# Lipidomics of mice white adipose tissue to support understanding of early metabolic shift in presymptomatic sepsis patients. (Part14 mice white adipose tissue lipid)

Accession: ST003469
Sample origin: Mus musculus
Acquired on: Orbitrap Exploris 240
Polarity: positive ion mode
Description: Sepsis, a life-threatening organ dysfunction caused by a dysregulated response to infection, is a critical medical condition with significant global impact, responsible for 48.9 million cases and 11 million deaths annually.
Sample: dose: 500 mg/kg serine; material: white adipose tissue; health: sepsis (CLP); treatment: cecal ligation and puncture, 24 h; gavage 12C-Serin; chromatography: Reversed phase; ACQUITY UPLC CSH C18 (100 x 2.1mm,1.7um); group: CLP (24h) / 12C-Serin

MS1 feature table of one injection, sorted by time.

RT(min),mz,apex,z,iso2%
11.52,855.150,6.3e5,1,75
11.52,817.193,4.7e5,1,-
11.53,862.251,1.2e6,1,64
11.53,876.267,2.2e5,1,61
11.58,597.529,2.1e5,-,-
11.61,596.526,4.7e5,-,-
11.61,1058.256,3.2e5,1,95
11.61,601.480,2.6e5,1,-
11.69,984.237,9.2e5,1,86
11.71,777.249,2.2e5,-,-
11.72,658.541,7.1e5,1,-
11.74,663.496,3.1e5,1,-
11.74,796.622,3.0e5,1,-
11.75,774.253,8.5e5,1,54
11.81,1100.266,6.6e5,-,-
11.81,665.512,4.3e5,1,-
11.82,1102.265,6.9e5,1,37
11.84,660.556,1.2e6,1,-
11.84,681.485,4.6e5,1,11
11.84,688.587,2.6e5,1,-
11.85,1074.233,4.2e5,-,-
11.86,1101.266,7.3e5,-,-
11.87,1044.204,2.2e6,1,96
11.87,800.617,1.3e6,-,-
11.87,1049.204,3.3e5,-,-
11.88,702.544,1.8e6,1,11
11.88,1072.234,4.6e5,1,-
11.88,1075.232,3.0e5,-,-
11.90,801.620,6.5e5,-,-
11.90,794.569,2.6e5,-,-
11.91,1047.203,1.3e6,1,-
11.95,622.541,8.9e5,1,9
11.96,770.569,2.6e5,-,-
11.98,627.496,4.1e5,1,-
11.98,643.469,2.5e5,1,-
12.03,689.512,2.7e5,1,17
12.04,684.557,5.5e5,1,-
12.04,1134.254,2.9e5,1,98
12.07,754.566,7.3e5,1,-
12.10,774.539,3.9e5,1,-
12.11,838.632,4.9e5,1,21
12.12,789.270,3.9e5,1,39
12.14,788.269,4.6e5,-,-
12.14,728.229,2.8e5,1,59
12.18,760.641,1.1e6,-,-
12.19,1040.298,6.8e5,1,85
12.19,989.240,5.9e5,-,-
12.19,1044.296,2.5e5,1,-
12.20,785.653,3.8e5,1,14
12.21,759.638,2.2e6,-,-
12.21,1012.268,1.7e6,1,-
12.21,1015.267,8.9e5,1,-
12.23,1026.281,5.0e5,1,90
12.23,1005.166,4.4e5,1,97
12.23,990.237,2.2e5,-,-
12.24,988.235,1.5e6,-,-
12.24,761.644,3.3e5,-,-
12.24,778.576,3.0e5,-,-
12.26,1014.267,1.4e6,-,-
12.26,909.239,1.3e6,-,-
12.26,1017.265,2.2e5,-,-
12.28,910.238,1.2e6,1,29
12.30,908.239,1.5e6,-,-
12.32,1044.204,2.3e6,1,94
12.32,1101.266,9.5e5,1,57
12.33,1100.266,8.4e5,-,-
12.34,1072.234,3.5e5,1,99
12.37,740.265,6.2e5,1,52
12.39,610.221,5.2e5,1,45
12.40,1192.316,3.7e5,1,44
12.42,1134.254,6.1e5,1,105
12.42,1190.316,3.0e5,1,-
12.44,650.536,7.3e5,1,13
12.44,671.465,2.5e5,-,-
12.45,706.598,3.3e5,1,-
12.47,655.492,2.4e5,1,-
12.48,678.567,2.7e5,1,-
12.48,513.843,2.1e5,-,-
12.51,834.260,2.2e5,1,64
12.58,938.284,4.1e5,-,-
12.60,1010.324,2.5e5,1,-
12.61,584.525,1.6e6,1,9
12.61,282.905,2.9e5,-,-
12.62,589.480,1.6e6,1,9
12.62,668.263,1.4e6,1,34
12.62,288.922,2.6e5,-,-
12.63,939.285,3.7e5,1,-
12.64,612.556,4.4e5,-,-
12.64,953.360,2.4e5,-,-
12.64,662.571,2.4e5,-,-
12.64,906.314,2.3e5,-,-
12.65,923.329,1.1e6,1,22
12.65,605.454,1.0e6,1,-
12.65,350.892,2.8e5,-,-
12.65,1012.325,2.3e5,-,-
12.65,626.572,2.2e5,1,-
12.66,816.214,4.5e5,1,55
12.66,894.205,4.1e5,-,-
12.66,919.310,3.9e5,-,-
12.66,915.229,3.3e5,-,-
12.66,655.469,2.7e5,1,-
12.67,202.078,2.4e6,1,-
12.67,948.361,2.3e6,1,76
12.67,934.340,9.5e5,1,68
12.67,1047.203,5.8e5,1,28
12.67,355.070,5.0e5,1,-
12.67,299.062,4.1e5,1,-
12.67,894.413,3.6e5,-,-
12.67,549.488,3.6e5,1,-
12.67,729.562,2.1e5,-,-
12.68,1100.266,7.0e5,1,104
12.68,933.324,6.0e5,-,-
12.68,203.086,4.7e5,-,-
12.68,1074.233,2.9e5,1,40
12.68,359.028,2.8e5,-,-
12.68,900.293,2.5e5,-,-
12.69,811.669,2.6e6,1,17
12.69,1044.204,9.7e5,1,-
12.69,634.541,7.8e5,1,-
12.69,639.496,5.3e5,1,-
12.69,914.232,4.8e5,-,-
12.71,815.213,4.8e5,-,-
12.71,1088.250,2.1e5,-,-
12.73,810.598,1.3e6,1,14
12.73,776.232,2.3e5,-,-
12.74,728.559,4.2e5,-,-
12.74,935.331,3.8e5,-,-
12.74,1072.234,3.2e5,1,-
12.74,937.269,2.6e5,-,-
12.75,785.653,1.5e6,1,-
12.75,872.569,3.6e5,-,-
12.75,792.629,2.1e5,-,-
12.76,967.300,7.5e5,1,-
12.79,964.301,1.4e6,1,86
12.82,686.572,2.8e5,-,-
12.89,1046.296,2.9e5,1,-
12.90,818.279,1.3e6,1,62
12.90,742.196,8.6e5,-,-
12.90,688.585,3.2e5,1,-
12.92,743.194,7.2e5,1,-
12.94,741.195,1.3e6,-,-
12.97,682.487,2.3e5,-,-
12.98,665.508,5.5e5,-,-
12.99,311.258,3.0e5,1,-
13.00,617.502,5.4e5,-,-
13.00,1208.003,4.9e5,1,42
13.00,653.591,4.2e5,1,-
13.00,339.289,3.5e5,1,-
13.01,660.555,1.4e6,1,-
13.01,666.512,2.9e5,1,-
13.02,681.484,5.9e5,-,-
13.02,668.263,4.1e5,1,27
13.07,566.551,6.1e5,1,-
13.08,548.540,2.8e5,-,-
13.09,838.633,2.5e5,-,-
13.09,1018.265,2.1e5,-,-
13.10,1005.167,9.9e5,1,78
13.10,991.185,8.7e5,1,35
13.10,697.481,7.1e5,1,-
13.10,990.190,6.9e5,-,-
13.10,989.185,5.4e5,-,-
13.10,878.161,3.7e5,-,-
13.11,1026.283,1.9e6,1,90
13.11,681.510,1.0e6,1,-
13.11,967.210,7.8e5,-,-
13.11,732.614,7.0e5,1,-
13.11,718.599,6.7e5,1,-
13.11,970.209,5.9e5,1,31
13.11,879.160,4.3e5,-,-
13.11,864.646,4.2e5,-,-
13.11,847.618,3.1e5,-,-
13.11,877.161,3.0e5,-,-
13.11,777.233,2.7e5,-,-
13.11,1010.326,2.5e5,1,73
13.11,650.535,2.4e5,-,-
13.11,685.436,2.4e5,-,-
13.11,1025.263,2.2e5,-,-
13.11,1051.156,2.1e5,-,-
13.12,704.582,1.6e6,1,12
13.12,708.512,1.4e6,1,-
13.12,1073.236,1.4e6,1,57
13.12,1072.234,1.2e6,-,-
13.12,1086.249,5.3e5,1,89
13.12,1163.288,4.2e5,1,63
13.12,1011.251,3.4e5,-,-
13.12,1010.252,3.0e5,-,-
13.12,878.911,3.0e5,-,-
13.12,1149.308,2.6e5,-,-
13.13,686.573,6.9e5,1,-
13.13,691.528,3.0e5,-,-
13.13,811.099,2.7e5,-,-
13.13,761.808,2.5e5,-,-
13.13,760.464,2.2e5,-,-
13.14,908.238,1.9e6,1,70
13.14,815.636,5.4e5,-,-
13.14,782.574,4.2e5,-,-
13.14,775.069,3.9e5,-,-
13.14,857.839,2.8e5,-,-
13.14,1053.283,2.7e5,-,-
13.15,1192.316,1.9e6,1,38
